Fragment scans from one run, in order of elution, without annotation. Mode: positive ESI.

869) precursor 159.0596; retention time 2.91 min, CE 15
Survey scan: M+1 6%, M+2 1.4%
132.0806 : 100, 97.8407 : 96, 146.0815 : 96, 105.0664 : 59

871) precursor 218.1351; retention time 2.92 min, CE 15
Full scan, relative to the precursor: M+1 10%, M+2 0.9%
85.0213 : 100, 144.0960 : 20, 218.1361 : 19, 84.0729 : 10, 86.0251 : 5, 159.0575 : 3, 129.0729 : 2, 71.0929 : 1

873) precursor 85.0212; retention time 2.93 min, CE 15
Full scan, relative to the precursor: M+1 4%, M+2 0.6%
75.9881 : 100

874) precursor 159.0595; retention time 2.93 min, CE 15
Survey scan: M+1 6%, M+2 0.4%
134.0676 : 100, 85.0223 : 64, 125.1309 : 61

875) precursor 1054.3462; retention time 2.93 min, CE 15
355.0731 : 100, 281.0506 : 77, 1054.3455 : 58, 221.0807 : 56, 341.0205 : 39, 356.0730 : 38, 429.0969 : 37, 207.0275 : 25, 430.0967 : 20, 357.0716 : 19, 415.0412 : 18, 282.0525 : 17, 266.9987 : 14, 503.1173 : 13, 342.0187 : 12, 147.0595 : 10, 504.1221 : 9, 222.0821 : 8, 326.9694 : 8, 283.0476 : 8, 431.0955 : 8, 73.0394 : 5, 267.9975 : 5, 295.1069 : 5, 343.0192 : 4, 223.0784 : 4, 208.0273 : 4, 417.0439 : 4

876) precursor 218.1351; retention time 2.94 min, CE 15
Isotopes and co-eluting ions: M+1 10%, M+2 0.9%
85.0212 : 100, 144.0955 : 21, 218.1344 : 9, 84.0739 : 7, 86.0239 : 4, 159.0598 : 3, 145.0974 : 2, 129.0734 : 1, 60.0718 : 1

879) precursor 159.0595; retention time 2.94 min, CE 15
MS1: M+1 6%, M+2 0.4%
83.7824 : 100, 134.3064 : 92, 73.0766 : 81, 105.0650 : 73

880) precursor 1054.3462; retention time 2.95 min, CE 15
355.0728 : 100, 281.0502 : 97, 221.0809 : 57, 1054.3431 : 56, 341.0197 : 46, 429.0955 : 35, 356.0734 : 33, 430.0954 : 18, 503.1190 : 18, 342.0203 : 17, 415.0426 : 17, 266.9969 : 16, 147.0597 : 15, 207.0279 : 14, 222.0813 : 14, 282.0516 : 14, 357.0709 : 13, 73.0392 : 11, 504.1198 : 10, 283.0484 : 9, 431.0967 : 7, 356.0841 : 6, 343.0173 : 6, 505.1190 : 4, 326.9636 : 4, 208.0299 : 4, 207.0338 : 4, 369.1284 : 4

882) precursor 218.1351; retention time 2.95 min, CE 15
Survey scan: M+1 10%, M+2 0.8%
85.0212 : 100, 218.1354 : 29, 144.0955 : 24, 86.0244 : 5, 84.0734 : 5, 159.0584 : 3, 129.0716 : 2, 145.0988 : 2, 57.0252 : 1, 159.0628 : 1, 178.0852 : 1, 59.0916 : 1, 132.8789 : 1

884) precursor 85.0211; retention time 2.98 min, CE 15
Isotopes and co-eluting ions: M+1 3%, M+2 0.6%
73.6954 : 100

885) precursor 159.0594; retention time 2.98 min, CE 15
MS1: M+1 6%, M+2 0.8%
85.0193 : 100

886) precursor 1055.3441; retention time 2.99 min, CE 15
355.0725 : 100, 281.0502 : 66, 1055.3470 : 58, 221.0813 : 46, 356.0732 : 42, 341.0199 : 37, 429.0954 : 26, 282.0505 : 25, 207.0292 : 22, 266.9967 : 20, 503.1199 : 18, 357.0701 : 17, 430.0968 : 16, 342.0192 : 15, 415.0420 : 14, 431.0913 : 12, 504.1200 : 10, 147.0590 : 9, 283.0485 : 9, 222.0811 : 9, 73.0387 : 7, 326.9676 : 7, 343.0162 : 6, 416.0419 : 6, 223.0769 : 5, 295.1031 : 5, 505.1140 : 4, 432.0949 : 4

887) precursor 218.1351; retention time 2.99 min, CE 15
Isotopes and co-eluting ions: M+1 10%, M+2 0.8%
85.0213 : 100, 144.0964 : 21, 218.1373 : 9, 84.0744 : 9, 86.0244 : 5, 129.0712 : 3, 159.0597 : 3, 162.1064 : 1, 85.0844 : 1

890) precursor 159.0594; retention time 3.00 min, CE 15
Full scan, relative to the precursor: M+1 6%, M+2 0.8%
131.0552 : 100

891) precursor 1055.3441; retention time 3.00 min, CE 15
355.0725 : 100, 281.0496 : 69, 1055.3464 : 57, 221.0803 : 55, 341.0193 : 39, 429.0950 : 38, 356.0723 : 32, 282.0514 : 26, 207.0287 : 21, 357.0701 : 17, 147.0586 : 15, 222.0811 : 14, 503.1170 : 14, 415.0415 : 14, 283.0472 : 13, 430.0953 : 12, 342.0197 : 12, 266.9989 : 11, 73.0393 : 9, 431.0953 : 8, 504.1182 : 8, 431.0868 : 7, 505.1182 : 7, 416.0402 : 7, 417.0363 : 5, 295.0998 : 5, 267.9960 : 5, 400.9836 : 4

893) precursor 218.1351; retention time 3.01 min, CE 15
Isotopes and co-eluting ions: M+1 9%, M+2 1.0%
85.0209 : 100, 144.0959 : 13, 218.1359 : 13, 86.0245 : 6, 84.0728 : 5, 159.0596 : 4, 129.0725 : 2, 145.0986 : 1, 87.0252 : 1, 130.0761 : 1

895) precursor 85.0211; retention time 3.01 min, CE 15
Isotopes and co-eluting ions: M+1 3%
75.2482 : 100

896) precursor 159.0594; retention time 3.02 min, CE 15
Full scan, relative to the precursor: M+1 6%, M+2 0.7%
123.0702 : 100, 138.7569 : 82, 73.0407 : 41

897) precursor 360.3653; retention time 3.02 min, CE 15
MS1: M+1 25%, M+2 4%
360.3658 : 100, 268.2989 : 36, 91.0465 : 11, 92.0514 : 4, 269.3001 : 3, 269.3060 : 2, 65.0315 : 2, 167.0662 : 1, 268.8163 : 1, 240.2676 : 1, 133.0947 : 1, 309.1621 : 1, 342.0248 : 1, 332.7372 : 1, 325.9834 : 1, 270.3119 : 1, 346.1013 : 1, 346.2903 : 1, 212.1329 : 1, 328.9676 : 1

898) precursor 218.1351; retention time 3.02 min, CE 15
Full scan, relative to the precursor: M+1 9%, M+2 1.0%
85.0207 : 100, 218.1351 : 12, 144.0956 : 11, 86.0246 : 6, 84.0735 : 5, 159.0600 : 3, 141.0476 : 2, 145.0977 : 1, 137.1010 : 1

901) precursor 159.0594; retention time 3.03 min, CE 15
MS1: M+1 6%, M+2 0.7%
98.0889 : 100, 84.0737 : 62

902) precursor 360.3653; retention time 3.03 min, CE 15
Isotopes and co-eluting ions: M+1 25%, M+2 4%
360.3657 : 100, 268.2979 : 61, 269.3013 : 20, 91.0471 : 16, 214.1594 : 3, 92.0524 : 2, 266.2843 : 2, 109.1418 : 2, 327.9768 : 2, 298.2724 : 2, 236.9448 : 2, 268.7903 : 1, 220.1657 : 1, 271.9955 : 1, 347.2735 : 1, 325.9931 : 1, 232.0070 : 1, 276.8685 : 1, 261.9383 : 1, 328.9622 : 1

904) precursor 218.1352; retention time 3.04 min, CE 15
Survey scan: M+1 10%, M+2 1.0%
85.0212 : 100, 144.0957 : 21, 218.1345 : 18, 86.0245 : 8, 84.0737 : 3, 159.0601 : 3, 129.0719 : 2, 145.1011 : 2, 57.0265 : 1, 114.8802 : 1

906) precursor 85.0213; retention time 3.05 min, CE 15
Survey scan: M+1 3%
78.5152 : 100

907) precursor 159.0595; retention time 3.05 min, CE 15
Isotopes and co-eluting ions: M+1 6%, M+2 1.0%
143.0426 : 100, 54.4760 : 56, 105.4549 : 51, 133.0445 : 51

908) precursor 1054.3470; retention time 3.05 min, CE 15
355.0734 : 100, 281.0502 : 75, 221.0807 : 58, 1054.3478 : 54, 341.0203 : 39, 356.0732 : 29, 429.0953 : 27, 207.0292 : 20, 357.0699 : 16, 503.1183 : 16, 430.0965 : 16, 282.0514 : 16, 266.9970 : 12, 222.0812 : 12, 415.0420 : 10, 342.0203 : 10, 147.0599 : 9, 504.1161 : 8, 73.0397 : 6, 416.0446 : 6, 295.1025 : 5, 283.0507 : 4, 431.0944 : 4, 208.0302 : 4, 223.0769 : 4, 283.0439 : 4, 343.0164 : 4, 505.1147 : 4

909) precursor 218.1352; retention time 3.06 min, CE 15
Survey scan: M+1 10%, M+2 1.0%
85.0209 : 100, 144.0961 : 20, 218.1355 : 15, 86.0243 : 6, 84.0736 : 4, 129.0719 : 3, 159.0598 : 3, 145.0979 : 2, 177.2066 : 1, 83.9645 : 1, 87.0238 : 1, 146.1003 : 1

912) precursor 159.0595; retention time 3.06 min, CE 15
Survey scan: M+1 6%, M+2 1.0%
89.0310 : 100, 133.0973 : 73

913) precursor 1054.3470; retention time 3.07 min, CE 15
355.0738 : 100, 281.0502 : 88, 221.0809 : 50, 1054.3462 : 46, 341.0211 : 34, 356.0747 : 27, 429.0965 : 26, 503.1201 : 21, 415.0435 : 17, 282.0500 : 16, 207.0288 : 16, 342.0212 : 15, 430.0974 : 14, 357.0714 : 12, 266.9981 : 12, 73.0398 : 11, 147.0591 : 11, 283.0492 : 9, 222.0819 : 9, 400.9897 : 7, 416.0425 : 6, 431.0971 : 6, 504.1280 : 5, 505.1183 : 5, 208.0310 : 5, 149.0377 : 4, 223.0776 : 4, 295.1026 : 4

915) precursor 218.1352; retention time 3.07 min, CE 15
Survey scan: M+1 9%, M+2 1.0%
85.0214 : 100, 144.0969 : 23, 218.1349 : 14, 159.0592 : 7, 84.0730 : 5, 86.0238 : 4, 129.0700 : 3, 121.0687 : 1, 87.0249 : 1

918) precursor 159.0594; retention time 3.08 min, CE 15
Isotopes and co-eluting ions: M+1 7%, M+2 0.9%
84.0731 : 100, 116.0423 : 35

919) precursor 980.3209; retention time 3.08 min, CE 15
281.0499 : 100, 355.0722 : 61, 980.3205 : 58, 429.0958 : 55, 221.0802 : 53, 341.0189 : 50, 356.0727 : 24, 282.0509 : 24, 430.0983 : 23, 207.0286 : 23, 503.1194 : 21, 342.0208 : 19, 431.0909 : 17, 147.0595 : 16, 415.0421 : 15, 357.0699 : 14, 326.9655 : 14, 283.0469 : 13, 343.0181 : 11, 73.0395 : 9, 266.9952 : 9, 504.1197 : 9, 267.0011 : 7, 222.0848 : 7, 416.0411 : 7, 505.1198 : 6, 400.9875 : 5, 358.0739 : 4

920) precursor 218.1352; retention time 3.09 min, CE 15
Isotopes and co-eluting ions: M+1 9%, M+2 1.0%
85.0211 : 100, 218.1357 : 25, 144.0960 : 14, 84.0742 : 8, 86.0257 : 6, 129.0717 : 5, 159.0583 : 5, 161.2117 : 3, 145.0992 : 2, 176.0824 : 2, 174.0725 : 2, 77.0318 : 1, 185.1289 : 1

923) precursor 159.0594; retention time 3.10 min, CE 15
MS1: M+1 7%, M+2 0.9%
131.0801 : 100, 91.0456 : 83, 142.5728 : 46

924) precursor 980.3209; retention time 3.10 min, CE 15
281.0506 : 100, 355.0730 : 70, 341.0206 : 69, 429.0957 : 63, 980.3208 : 56, 221.0813 : 43, 503.1185 : 39, 207.0283 : 37, 430.0993 : 32, 282.0521 : 28, 147.0601 : 20, 415.0399 : 20, 342.0219 : 20, 356.0748 : 19, 431.0944 : 18, 266.9984 : 16, 222.0804 : 13, 343.0147 : 12, 416.0450 : 11, 326.9637 : 9, 283.0482 : 9, 505.1104 : 8, 504.1200 : 8, 417.0422 : 7, 506.1171 : 6, 208.0274 : 6, 73.0407 : 5, 358.0728 : 5

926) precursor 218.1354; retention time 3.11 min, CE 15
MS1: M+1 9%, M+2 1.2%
85.0212 : 100, 218.1330 : 22, 144.0957 : 18, 84.0742 : 5, 151.9900 : 3, 86.0234 : 3, 189.0223 : 2, 129.0719 : 2, 64.0019 : 2, 159.0582 : 2, 136.0421 : 1, 175.8099 : 1, 130.0747 : 1, 72.0099 : 1, 85.0731 : 1, 51.9822 : 1

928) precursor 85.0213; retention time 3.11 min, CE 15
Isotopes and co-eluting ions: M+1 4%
59.4921 : 100

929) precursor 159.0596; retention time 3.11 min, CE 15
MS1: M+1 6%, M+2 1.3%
142.3299 : 100, 133.0211 : 71

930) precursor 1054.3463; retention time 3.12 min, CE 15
355.0730 : 100, 281.0509 : 88, 1054.3442 : 50, 221.0813 : 50, 341.0203 : 41, 429.0961 : 35, 356.0734 : 30, 207.0291 : 22, 282.0508 : 21, 357.0712 : 17, 503.1190 : 16, 430.0962 : 15, 342.0197 : 14, 147.0592 : 13, 415.0426 : 13, 266.9978 : 12, 222.0819 : 9, 283.0478 : 8, 505.1187 : 7, 343.0185 : 7, 504.1197 : 7, 295.1040 : 6, 416.0426 : 6, 326.9667 : 6, 73.0394 : 5, 400.9911 : 4, 223.0787 : 4, 431.0989 : 4

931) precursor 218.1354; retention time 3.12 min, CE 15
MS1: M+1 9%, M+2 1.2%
85.0212 : 100, 144.0950 : 26, 218.1361 : 16, 84.0739 : 15, 85.0764 : 4, 159.0548 : 3, 147.0730 : 2, 57.0258 : 2, 85.1150 : 1, 179.1240 : 1, 99.0387 : 1, 85.0515 : 1, 145.0941 : 1, 145.1031 : 1, 201.1329 : 1, 165.0265 : 1, 122.0658 : 1, 130.0771 : 1, 103.0327 : 1, 160.0685 : 1

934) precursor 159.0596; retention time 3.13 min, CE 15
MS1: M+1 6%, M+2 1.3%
91.0475 : 100, 146.0779 : 100, 117.5892 : 32

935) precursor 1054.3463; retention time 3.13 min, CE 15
355.0724 : 100, 281.0504 : 81, 221.0805 : 51, 1054.3439 : 47, 341.0194 : 39, 429.0946 : 35, 356.0733 : 30, 207.0279 : 23, 503.1175 : 20, 430.0955 : 15, 266.9980 : 14, 357.0702 : 14, 282.0506 : 13, 147.0603 : 13, 415.0430 : 12, 222.0815 : 10, 342.0198 : 8, 504.1201 : 8, 295.1023 : 7, 283.0511 : 7, 505.1192 : 6, 223.0790 : 5, 208.0292 : 5, 73.0394 : 5, 343.0209 : 5, 431.0915 : 5, 400.9911 : 4, 369.1243 : 3

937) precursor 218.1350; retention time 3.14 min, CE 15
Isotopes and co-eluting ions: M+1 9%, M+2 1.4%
85.0210 : 100, 218.1348 : 26, 144.0954 : 17, 204.1916 : 7, 84.0735 : 7, 86.0240 : 5, 159.0593 : 3, 85.0992 : 3, 214.9520 : 2, 145.0994 : 2, 146.0565 : 2, 85.0586 : 2, 165.0769 : 1, 163.1024 : 1, 87.0248 : 1, 212.8996 : 1, 146.0517 : 1, 201.2038 : 1, 125.1579 : 1, 138.0882 : 1, 149.8825 : 1, 158.9464 : 1, 163.1080 : 1

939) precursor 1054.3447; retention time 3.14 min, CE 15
355.0727 : 100, 281.0504 : 72, 1054.3448 : 50, 221.0809 : 50, 341.0198 : 38, 429.0956 : 33, 356.0735 : 31, 207.0280 : 18, 415.0423 : 15, 147.0599 : 15, 503.1190 : 14, 357.0722 : 13, 282.0494 : 12, 266.9984 : 11, 430.0958 : 11, 342.0180 : 9, 283.0468 : 8, 222.0819 : 8, 295.1039 : 7, 73.0397 : 7, 505.1237 : 7, 400.9903 : 6, 504.1197 : 6, 343.0186 : 5, 416.0432 : 5, 431.0913 : 5, 369.1219 : 5, 299.0622 : 4

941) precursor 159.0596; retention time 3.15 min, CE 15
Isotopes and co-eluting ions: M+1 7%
144.0456 : 100, 91.0476 : 97, 102.0851 : 61, 103.0867 : 55

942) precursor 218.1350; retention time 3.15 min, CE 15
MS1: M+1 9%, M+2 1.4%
85.0212 : 100, 144.0948 : 22, 159.0587 : 11, 218.1332 : 9, 84.0736 : 3, 86.0248 : 3, 149.1115 : 2, 129.0744 : 2, 149.0751 : 2, 59.0655 : 1, 141.0031 : 1, 133.0099 : 1

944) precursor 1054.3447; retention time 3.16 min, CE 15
355.0724 : 100, 281.0502 : 82, 1054.3456 : 51, 221.0805 : 50, 341.0198 : 37, 429.0947 : 37, 356.0732 : 33, 207.0282 : 19, 503.1183 : 18, 282.0508 : 18, 266.9983 : 15, 357.0708 : 14, 415.0431 : 13, 222.0828 : 13, 342.0206 : 10, 430.0976 : 10, 147.0591 : 10, 283.0461 : 8, 431.0929 : 5, 326.9691 : 5, 73.0397 : 5, 223.0788 : 5, 208.0284 : 4, 400.9900 : 4, 296.1021 : 4, 504.1129 : 4, 343.0214 : 4, 369.1269 : 4

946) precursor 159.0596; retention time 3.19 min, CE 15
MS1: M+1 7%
97.0780 : 100, 133.0701 : 61, 103.4425 : 59

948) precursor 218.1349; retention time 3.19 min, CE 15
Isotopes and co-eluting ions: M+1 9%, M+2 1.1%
85.0211 : 100, 144.0960 : 11, 218.1317 : 7, 150.9845 : 5, 143.0651 : 4, 105.1288 : 3, 127.9775 : 3, 177.0824 : 3, 85.0770 : 3, 84.0754 : 2, 141.8330 : 2, 85.1000 : 2, 159.0629 : 2, 55.0844 : 2, 70.0204 : 2, 135.9595 : 2, 178.0953 : 2, 86.0259 : 2, 177.8857 : 2, 84.0670 : 2, 56.0160 : 2, 68.0414 : 2, 177.2133 : 2, 163.1192 : 2, 165.1859 : 2, 88.9182 : 1, 144.1585 : 1, 168.8466 : 1

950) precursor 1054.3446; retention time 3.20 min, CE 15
355.0732 : 100, 281.0507 : 66, 1054.3455 : 46, 221.0812 : 40, 341.0194 : 35, 356.0749 : 31, 429.0960 : 28, 207.0284 : 16, 503.1191 : 14, 266.9979 : 12, 357.0714 : 12, 282.0497 : 11, 430.0955 : 11, 415.0434 : 10, 147.0596 : 10, 222.0814 : 7, 342.0192 : 6, 431.0934 : 6, 326.9697 : 5, 400.9937 : 5, 504.1192 : 5, 283.0507 : 4, 416.0428 : 4, 343.0172 : 4, 295.1016 : 3, 282.0580 : 3, 489.0713 : 3, 223.0763 : 3

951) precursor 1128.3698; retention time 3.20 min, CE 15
355.0725 : 100, 281.0503 : 79, 429.0957 : 72, 221.0813 : 58, 341.0197 : 55, 1128.3682 : 52, 430.0949 : 24, 356.0729 : 21, 207.0285 : 21, 147.0596 : 14, 283.0488 : 13, 282.0506 : 13, 431.0949 : 12, 503.1157 : 12, 415.0418 : 12, 222.0822 : 12, 266.9965 : 12, 342.0186 : 11, 295.1049 : 11, 357.0695 : 10, 357.0756 : 7, 326.9676 : 7, 343.0201 : 6, 73.0393 : 6, 504.1216 : 5, 505.1175 : 4, 223.0809 : 4, 400.9899 : 4

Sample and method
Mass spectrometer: Waters SYNAPT G2-S
